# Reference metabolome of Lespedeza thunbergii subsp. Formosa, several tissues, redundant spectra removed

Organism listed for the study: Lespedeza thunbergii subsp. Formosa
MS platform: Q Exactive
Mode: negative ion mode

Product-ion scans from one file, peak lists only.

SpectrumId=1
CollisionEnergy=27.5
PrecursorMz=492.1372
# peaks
m/z: 59.0127; Int: 2
m/z: 88.0030; Int: 1
m/z: 88.9869; Int: 1
m/z: 89.0235; Int: 1
m/z: 108.0208; Int: 9
m/z: 138.0190; Int: 100
m/z: 139.0225; Int: 3

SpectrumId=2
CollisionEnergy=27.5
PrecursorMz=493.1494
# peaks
m/z: 59.0127; Int: 100
m/z: 60.0162; Int: 3
m/z: 61.9871; Int: 9
m/z: 71.0127; Int: 14
m/z: 72.9918; Int: 2
m/z: 73.0284; Int: 7
m/z: 75.0075; Int: 3
m/z: 83.0127; Int: 3
m/z: 85.0283; Int: 6
m/z: 87.0074; Int: 2
m/z: 89.0235; Int: 11
m/z: 99.0078; Int: 2
m/z: 101.0235; Int: 11
m/z: 110.0522; Int: 2
m/z: 113.0233; Int: 6
m/z: 119.0341; Int: 3
m/z: 125.0235; Int: 4
m/z: 148.0520; Int: 2
m/z: 149.0445; Int: 3
m/z: 151.0025; Int: 2
m/z: 161.0445; Int: 4
m/z: 178.9987; Int: 2
m/z: 293.0887; Int: 6
m/z: 331.0467; Int: 5
m/z: 373.2236; Int: 11
m/z: 391.2336; Int: 6
m/z: 433.2438; Int: 7
m/z: 493.1462; Int: 16

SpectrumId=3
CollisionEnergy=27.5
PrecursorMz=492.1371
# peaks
m/z: 88.9870; Int: 2
m/z: 108.0208; Int: 7
m/z: 138.0190; Int: 100
m/z: 138.0541; Int: 1
m/z: 139.0225; Int: 3

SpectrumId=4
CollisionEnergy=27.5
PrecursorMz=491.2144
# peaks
m/z: 57.0333; Int: 6
m/z: 59.0126; Int: 55
m/z: 61.9872; Int: 4
m/z: 71.0127; Int: 34
m/z: 72.9920; Int: 7
m/z: 75.0076; Int: 28
m/z: 85.0284; Int: 37
m/z: 87.0077; Int: 16
m/z: 89.0234; Int: 9
m/z: 95.0129; Int: 8
m/z: 97.0649; Int: 6
m/z: 99.0079; Int: 13
m/z: 103.0027; Int: 4
m/z: 111.0807; Int: 6
m/z: 113.0235; Int: 47
m/z: 115.0029; Int: 3
m/z: 117.0186; Int: 4
m/z: 129.0187; Int: 3
m/z: 165.1280; Int: 60
m/z: 166.1313; Int: 4
m/z: 175.0245; Int: 4
m/z: 197.1545; Int: 7
m/z: 209.1178; Int: 4
m/z: 241.1446; Int: 11
m/z: 249.0619; Int: 40
m/z: 267.0726; Int: 100
m/z: 268.0760; Int: 5
m/z: 491.2141; Int: 95

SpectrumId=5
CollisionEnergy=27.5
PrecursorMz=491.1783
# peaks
m/z: 57.0333; Int: 4
m/z: 59.0126; Int: 36
m/z: 71.0127; Int: 10
m/z: 72.9921; Int: 3
m/z: 73.0282; Int: 2
m/z: 75.0076; Int: 8
m/z: 85.0284; Int: 9
m/z: 87.0077; Int: 5
m/z: 89.0233; Int: 4
m/z: 95.0129; Int: 2
m/z: 96.9591; Int: 24
m/z: 98.0241; Int: 3
m/z: 99.0079; Int: 5
m/z: 101.0237; Int: 3
m/z: 113.0235; Int: 10
m/z: 137.0963; Int: 4
m/z: 161.0961; Int: 1
m/z: 179.1080; Int: 3
m/z: 181.0862; Int: 2
m/z: 197.1177; Int: 2
m/z: 249.0619; Int: 9
m/z: 267.0723; Int: 7
m/z: 315.1443; Int: 3
m/z: 431.1555; Int: 2
m/z: 431.2280; Int: 2
m/z: 473.0948; Int: 2
m/z: 473.1662; Int: 2
m/z: 491.1780; Int: 100

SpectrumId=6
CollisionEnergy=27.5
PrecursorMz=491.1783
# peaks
m/z: 57.0333; Int: 4
m/z: 59.0126; Int: 36
m/z: 71.0127; Int: 10
m/z: 72.9921; Int: 3
m/z: 73.0282; Int: 2
m/z: 75.0076; Int: 8
m/z: 85.0284; Int: 9
m/z: 87.0077; Int: 5
m/z: 89.0233; Int: 4
m/z: 95.0129; Int: 2
m/z: 96.9591; Int: 24
m/z: 98.0241; Int: 3
m/z: 99.0079; Int: 5
m/z: 101.0237; Int: 3
m/z: 113.0235; Int: 10
m/z: 137.0963; Int: 4
m/z: 161.0961; Int: 1
m/z: 179.1080; Int: 3
m/z: 181.0862; Int: 2
m/z: 197.1177; Int: 2
m/z: 249.0619; Int: 9
m/z: 267.0723; Int: 7
m/z: 315.1443; Int: 3
m/z: 431.1555; Int: 2
m/z: 431.2280; Int: 2
m/z: 473.0948; Int: 2
m/z: 473.1662; Int: 2
m/z: 491.1780; Int: 100

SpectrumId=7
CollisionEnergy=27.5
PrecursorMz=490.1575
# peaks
m/z: 59.0126; Int: 4
m/z: 61.9872; Int: 100
m/z: 71.0127; Int: 3
m/z: 89.0234; Int: 3
m/z: 133.0653; Int: 1
m/z: 295.0935; Int: 2
m/z: 296.0962; Int: 1

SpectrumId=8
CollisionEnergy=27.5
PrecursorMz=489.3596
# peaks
m/z: 59.0127; Int: 3
m/z: 61.9871; Int: 1
m/z: 71.0128; Int: 1
m/z: 78.9580; Int: 1
m/z: 152.9952; Int: 1
m/z: 207.1759; Int: 1
m/z: 235.1701; Int: 1
m/z: 237.1861; Int: 1
m/z: 251.1660; Int: 1
m/z: 253.1819; Int: 2
m/z: 411.3282; Int: 2
m/z: 445.3749; Int: 1
m/z: 489.3603; Int: 100

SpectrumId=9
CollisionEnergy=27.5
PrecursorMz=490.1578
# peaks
m/z: 59.0126; Int: 10
m/z: 61.9872; Int: 100
m/z: 71.0127; Int: 3
m/z: 89.0234; Int: 3
m/z: 133.0652; Int: 1
m/z: 295.0931; Int: 1

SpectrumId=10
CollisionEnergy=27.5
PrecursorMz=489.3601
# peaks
m/z: 59.0127; Int: 5
m/z: 61.9872; Int: 2
m/z: 71.0127; Int: 1
m/z: 78.9581; Int: 2
m/z: 89.0235; Int: 1
m/z: 152.9956; Int: 4
m/z: 173.0606; Int: 1
m/z: 205.1596; Int: 1
m/z: 207.1755; Int: 10
m/z: 209.1906; Int: 1
m/z: 219.9795; Int: 1
m/z: 221.1546; Int: 1
m/z: 235.1712; Int: 2
m/z: 237.1863; Int: 18
m/z: 238.1897; Int: 1
m/z: 239.1662; Int: 2
m/z: 243.1746; Int: 1
m/z: 251.1659; Int: 5
m/z: 253.1816; Int: 4
m/z: 288.0996; Int: 1
m/z: 303.2872; Int: 1
m/z: 401.3060; Int: 1
m/z: 431.2204; Int: 1
m/z: 443.3575; Int: 1
m/z: 445.2998; Int: 2
m/z: 445.3702; Int: 2
m/z: 471.3510; Int: 1
m/z: 489.3609; Int: 100

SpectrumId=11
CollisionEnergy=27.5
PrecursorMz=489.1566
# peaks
m/z: 59.0127; Int: 25
m/z: 117.0339; Int: 10
m/z: 145.0289; Int: 12
m/z: 146.0369; Int: 12
m/z: 149.0601; Int: 14
m/z: 158.0367; Int: 8
m/z: 159.0447; Int: 34
m/z: 172.0532; Int: 12
m/z: 183.0449; Int: 10
m/z: 185.0608; Int: 10
m/z: 187.0397; Int: 65
m/z: 199.0401; Int: 20
m/z: 201.0553; Int: 39
m/z: 216.0432; Int: 7
m/z: 223.0772; Int: 7
m/z: 241.0871; Int: 35
m/z: 260.0696; Int: 18
m/z: 299.0950; Int: 10
m/z: 301.1089; Int: 100
m/z: 302.1124; Int: 10
m/z: 343.0984; Int: 12
m/z: 361.1082; Int: 30
m/z: 371.0937; Int: 8
m/z: 389.1035; Int: 14
m/z: 420.1238; Int: 14
m/z: 433.1630; Int: 11
m/z: 448.1174; Int: 70
m/z: 449.1206; Int: 7

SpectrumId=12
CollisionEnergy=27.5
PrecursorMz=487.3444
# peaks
m/z: 59.0126; Int: 8
m/z: 61.9872; Int: 1
m/z: 69.0334; Int: 1
m/z: 71.0127; Int: 7
m/z: 85.0286; Int: 2
m/z: 89.0234; Int: 8
m/z: 97.0285; Int: 1
m/z: 101.0237; Int: 1
m/z: 125.0239; Int: 2
m/z: 131.0347; Int: 2
m/z: 133.0651; Int: 4
m/z: 149.0451; Int: 3
m/z: 233.1549; Int: 13
m/z: 234.1602; Int: 2
m/z: 235.1706; Int: 8
m/z: 251.1663; Int: 2
m/z: 253.1814; Int: 13
m/z: 253.2070; Int: 1
m/z: 254.1842; Int: 1
m/z: 266.1536; Int: 1
m/z: 293.0884; Int: 8
m/z: 339.2349; Int: 1
m/z: 357.2812; Int: 3
m/z: 425.3457; Int: 1
m/z: 443.3554; Int: 14
m/z: 444.3595; Int: 2
m/z: 469.3330; Int: 1
m/z: 487.3455; Int: 100
